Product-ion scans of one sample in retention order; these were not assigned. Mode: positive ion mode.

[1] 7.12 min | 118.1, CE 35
mz,intensity
72.0,100

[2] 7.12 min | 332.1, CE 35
mz,intensity
108.1,3
136.0,2
152.1,7
170.2,8
314.2,100

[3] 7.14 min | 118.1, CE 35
mz,intensity
72.0,100
73.0,3

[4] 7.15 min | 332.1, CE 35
mz,intensity
108.1,3
136.0,2
152.1,7
170.1,8
314.2,100

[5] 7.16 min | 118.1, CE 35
mz,intensity
71.9,100
73.1,3

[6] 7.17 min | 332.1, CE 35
mz,intensity
108.1,3
136.1,2
152.1,7
170.1,8
314.2,100

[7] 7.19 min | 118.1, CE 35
mz,intensity
72.0,100
73.1,3

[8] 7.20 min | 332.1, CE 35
mz,intensity
108.2,3
136.0,3
152.1,7
170.1,9
203.1,2
314.3,100
315.2,1

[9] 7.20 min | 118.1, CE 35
mz,intensity
72.0,27
73.0,100
101.1,1
102.0,3

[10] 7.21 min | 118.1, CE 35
mz,intensity
72.0,100
73.0,3

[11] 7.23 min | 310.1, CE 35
mz,intensity
144.1,2
146.1,2
164.0,25
179.1,3
181.0,100
233.1,16
235.1,3
247.1,1
274.3,2
291.6,1
292.2,7
293.3,2

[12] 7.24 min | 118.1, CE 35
mz,intensity
71.9,100
73.0,2

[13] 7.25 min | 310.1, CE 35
mz,intensity
116.0,1
144.1,1
146.1,2
164.1,25
179.1,3
181.1,100
233.1,14
234.6,1
235.2,3
247.2,1
274.2,1
291.1,1
292.2,8
293.2,3

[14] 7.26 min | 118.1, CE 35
mz,intensity
71.9,100
73.0,2
100.0,1

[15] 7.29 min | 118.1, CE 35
mz,intensity
72.0,100
73.0,2
99.0,1

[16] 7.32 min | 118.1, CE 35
mz,intensity
72.0,100

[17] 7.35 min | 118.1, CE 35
mz,intensity
72.0,100

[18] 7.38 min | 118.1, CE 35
mz,intensity
71.9,100

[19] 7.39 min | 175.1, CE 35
mz,intensity
60.0,48
70.0,11
72.0,4
87.8,6
112.0,35
113.1,2
114.1,4
115.1,4
116.0,50
119.1,3
122.0,7
129.0,26
130.1,46
131.1,2
133.1,6
140.1,3
142.9,3
145.0,5
147.0,7
152.3,1
155.1,1
157.2,89
158.1,100
162.9,1
165.9,2

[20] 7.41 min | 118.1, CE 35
mz,intensity
72.0,100
101.0,1

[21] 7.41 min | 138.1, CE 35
mz,intensity
60.1,2
69.0,4
72.9,3
81.0,7
82.1,4
91.2,4
92.0,14
94.1,22
95.1,16
96.1,17
97.0,11
99.0,3
100.3,10
101.1,9
101.9,3
106.1,19
108.2,10
109.1,11
110.1,33
111.1,6
112.9,11
114.0,3
114.9,14
117.0,100
118.1,3
120.0,81
121.0,41
121.6,11
123.8,16
126.1,83
128.7,18
130.7,4
133.2,3
134.8,22
135.5,5
138.1,90

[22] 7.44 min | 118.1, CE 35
mz,intensity
72.0,100

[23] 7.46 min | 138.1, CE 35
mz,intensity
67.0,2
72.1,2
84.9,2
91.2,3
92.0,3
94.0,15
95.1,7
96.1,11
97.0,9
100.1,2
104.0,4
106.0,10
107.5,2
108.3,6
110.0,41
111.0,1
113.2,4
115.1,10
117.2,78
118.0,1
120.0,68
121.0,32
121.6,9
123.5,8
124.2,6
126.0,100
127.1,4
128.8,9
129.6,3
130.5,4
131.1,2
134.7,6
136.0,1
138.0,56

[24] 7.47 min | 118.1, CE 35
mz,intensity
72.0,100
100.0,1
101.1,1

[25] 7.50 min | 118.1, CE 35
mz,intensity
72.0,100
99.9,1
101.0,1

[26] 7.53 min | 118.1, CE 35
mz,intensity
72.0,100
100.0,1
101.0,1

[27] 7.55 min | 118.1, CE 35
mz,intensity
72.0,100
100.1,1
101.0,2

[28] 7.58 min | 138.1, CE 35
mz,intensity
68.1,2
72.0,2
80.8,4
82.0,3
83.5,2
90.1,3
91.2,4
91.9,7
94.0,7
95.1,15
96.1,13
97.1,9
100.6,9
104.1,3
106.0,5
107.3,5
108.0,6
109.2,6
110.0,28
112.6,4
113.7,3
114.9,20
116.1,5
117.1,100
118.1,4
120.0,56
121.2,43
123.9,6
125.9,91
126.6,10
128.5,11
129.2,3
130.5,9
131.8,3
134.8,11
138.0,57

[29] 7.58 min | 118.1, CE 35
mz,intensity
72.0,100
99.9,1
101.1,1

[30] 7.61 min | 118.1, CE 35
mz,intensity
71.9,100
100.0,1
101.0,2

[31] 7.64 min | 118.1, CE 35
mz,intensity
72.0,100
100.0,1
101.1,2

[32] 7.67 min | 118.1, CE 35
mz,intensity
72.0,100

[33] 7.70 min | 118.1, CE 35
mz,intensity
72.0,100
100.0,1
101.0,1

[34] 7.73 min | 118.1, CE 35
mz,intensity
72.0,100

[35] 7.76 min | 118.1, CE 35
mz,intensity
72.0,100
100.0,1
101.0,1

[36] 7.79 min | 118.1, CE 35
mz,intensity
72.0,100

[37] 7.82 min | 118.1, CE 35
mz,intensity
72.0,100

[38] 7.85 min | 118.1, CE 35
mz,intensity
71.9,100

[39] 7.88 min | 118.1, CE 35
mz,intensity
72.0,100

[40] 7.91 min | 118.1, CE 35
mz,intensity
72.0,100

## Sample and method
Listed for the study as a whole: Medicago truncatula, blank sample
MS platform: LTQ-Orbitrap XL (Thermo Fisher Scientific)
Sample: organism: Medicago truncatula; treatment: 18O-labeled; tissue: shoot; cultivar: Jemalong A17
Title: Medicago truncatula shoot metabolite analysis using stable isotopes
